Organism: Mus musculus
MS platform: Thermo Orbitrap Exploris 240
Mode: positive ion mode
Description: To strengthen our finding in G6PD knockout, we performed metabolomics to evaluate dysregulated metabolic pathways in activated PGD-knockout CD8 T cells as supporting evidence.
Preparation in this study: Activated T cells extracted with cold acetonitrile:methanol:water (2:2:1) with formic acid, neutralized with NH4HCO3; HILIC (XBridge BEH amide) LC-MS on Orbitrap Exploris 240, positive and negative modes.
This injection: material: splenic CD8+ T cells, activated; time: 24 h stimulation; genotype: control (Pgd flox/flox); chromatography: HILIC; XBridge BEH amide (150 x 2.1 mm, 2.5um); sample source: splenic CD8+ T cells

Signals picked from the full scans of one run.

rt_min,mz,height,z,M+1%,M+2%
4.18,327.149,1.4e5,-,-,-
4.18,239.139,1.4e5,-,-,-
4.18,834.528,8.7e4,1,49,-
4.18,784.514,7.0e4,-,-,-
4.18,610.184,5.7e4,-,-,-
4.18,788.545,5.6e4,1,58,-
4.18,244.191,4.9e4,-,-,-
4.18,800.581,4.5e4,-,-,-
4.18,760.514,4.3e4,-,-,-
4.19,808.513,1.8e5,1,46,-
4.19,378.195,6.8e4,-,-,-
4.19,650.476,5.8e4,-,-,-
4.19,880.591,5.2e4,-,-,-
4.19,786.530,4.0e4,-,-,-
4.21,162.058,2.7e5,-,-,-
4.21,776.581,1.1e5,1,42,-
4.21,748.549,5.1e4,-,-,-
4.21,420.332,4.2e4,-,-,-
4.23,194.081,6.6e5,1,10,-
4.23,750.565,2.7e5,1,45,-
4.23,435.444,1.1e5,-,-,-
4.23,528.180,9.8e4,1,28,-
4.23,226.122,5.8e4,-,-,-
4.23,180.065,4.6e4,-,-,-
4.25,230.248,1.1e5,-,-,-
4.25,201.236,5.9e4,-,-,-
4.25,722.533,5.2e4,-,-,-
4.25,522.355,4.1e4,-,-,-
4.25,148.042,4.0e4,-,-,-
4.25,858.526,3.9e4,-,-,-
4.27,703.575,6.9e5,1,45,9
4.27,130.086,3.2e5,-,-,-
4.27,496.340,2.3e5,1,28,-
4.27,152.128,2.0e5,-,-,-
4.27,290.123,1.4e5,-,-,-
4.27,524.371,9.8e4,1,27,-
4.27,573.238,9.6e4,1,31,-
4.27,212.149,8.7e4,-,-,-
4.27,409.200,7.9e4,-,-,-
4.27,177.112,7.6e4,-,-,-
4.27,701.559,6.3e4,1,37,-
4.27,337.143,5.4e4,-,-,-
4.27,266.105,4.1e4,-,-,-
4.27,731.606,3.8e4,-,-,-
4.29,332.331,4.5e5,-,-,-
4.29,200.231,1.7e5,-,-,-
4.29,353.116,1.6e5,-,-,-
4.29,242.284,1.5e5,-,-,-
4.29,360.362,7.3e4,1,28,-
4.29,217.104,7.0e4,-,-,-
4.29,126.066,4.7e4,-,-,-
4.29,144.102,4.6e4,-,-,-
4.31,347.083,9.0e4,1,18,-
4.31,122.081,5.9e4,-,-,-
4.31,173.078,4.7e4,-,-,-
4.33,315.144,6.7e5,1,14,-
4.33,297.133,2.7e5,1,12,-
4.33,133.086,2.7e5,-,-,-
4.33,360.202,2.5e5,1,18,-
4.33,296.135,2.3e5,-,-,-
4.33,337.126,1.3e5,1,14,-
4.35,157.084,2.8e5,-,-,-
4.35,208.154,5.6e4,-,-,-
4.35,195.129,4.1e4,-,-,-
4.37,353.091,6.4e4,-,-,-
4.45,256.175,6.3e5,1,9,-
4.45,813.684,4.3e4,-,-,-
4.45,382.200,4.2e4,-,-,-
4.47,238.227,4.2e4,-,-,-
4.51,227.660,4.7e4,-,-,-
4.51,266.092,4.0e4,-,-,-
4.53,301.205,1.4e5,-,-,-
4.53,211.199,6.2e4,-,-,-
4.53,168.157,5.6e4,-,-,-
4.53,289.169,5.6e4,-,-,-
4.53,291.166,4.8e4,-,-,-
4.53,183.162,4.4e4,-,-,-
4.53,329.236,4.1e4,-,-,-
4.55,200.243,1.5e5,1,15,-
4.55,811.668,1.1e5,1,51,-
4.55,769.129,6.6e4,-,-,-
4.55,737.104,5.1e4,-,-,-
4.57,388.254,2.9e5,1,18,-
4.57,739.101,1.0e5,-,-,-
4.57,745.092,5.5e4,-,-,-
4.57,771.126,5.2e4,-,-,-
4.57,767.132,5.0e4,-,-,-
4.57,127.099,4.7e4,-,-,-
4.59,250.093,1.3e5,-,-,-
4.59,741.098,1.2e5,-,-,-
4.59,743.095,9.7e4,-,-,-
4.59,170.078,4.5e4,-,-,-
4.61,328.233,2.7e5,-,-,-
4.61,372.259,6.3e4,-,-,-
4.64,202.078,5.5e5,-,-,-
4.64,432.280,1.5e5,1,18,-
4.71,141.138,5.4e5,-,-,-
4.71,182.165,4.3e5,-,-,-
4.71,183.149,3.5e5,-,-,-
4.71,140.126,3.4e5,-,-,-
